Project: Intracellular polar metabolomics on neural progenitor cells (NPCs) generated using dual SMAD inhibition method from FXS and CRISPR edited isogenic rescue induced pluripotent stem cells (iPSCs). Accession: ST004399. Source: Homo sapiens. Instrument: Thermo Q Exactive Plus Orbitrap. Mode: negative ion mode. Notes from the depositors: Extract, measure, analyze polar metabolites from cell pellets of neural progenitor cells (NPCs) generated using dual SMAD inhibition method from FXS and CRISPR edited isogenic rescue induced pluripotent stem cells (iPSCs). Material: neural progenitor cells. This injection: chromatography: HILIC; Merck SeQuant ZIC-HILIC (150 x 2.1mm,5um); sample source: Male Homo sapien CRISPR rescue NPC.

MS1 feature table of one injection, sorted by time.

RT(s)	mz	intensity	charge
563	94.983	1.6e5	-
563	171.040	7.2e4	-
564	93.033	5.0e5	-
564	373.944	4.0e5	1
564	167.996	3.0e5	-
564	261.029	2.4e5	1
564	229.083	2.2e5	1
564	303.013	2.1e5	-
564	296.966	1.9e5	1
564	433.911	1.5e5	1
564	297.963	1.3e5	-
564	451.921	1.0e5	1
564	218.988	9.0e4	-
564	186.040	8.6e4	-
564	444.032	7.8e4	-
564	152.034	7.3e4	-
564	120.995	7.3e4	-
564	156.056	7.0e4	-
564	355.933	5.0e5	1
564	340.998	2.8e5	-
564	391.955	2.1e5	1
564	260.089	1.2e5	-
564	469.932	7.6e4	-
566	281.031	4.5e5	-
566	219.062	2.1e5	-
566	193.035	1.8e5	-
566	94.991	1.8e5	-
566	384.967	1.4e5	1
566	307.080	1.4e5	1
566	313.977	1.3e5	-
566	130.997	1.1e5	-
566	161.993	8.4e4	-
566	154.086	7.9e4	-
566	135.011	7.1e4	-
566	259.971	1.2e5	-
566	270.968	1.1e5	-
566	266.034	1.0e5	-
567	313.891	2.6e5	-
567	306.989	2.2e5	-
567	408.879	2.0e5	-
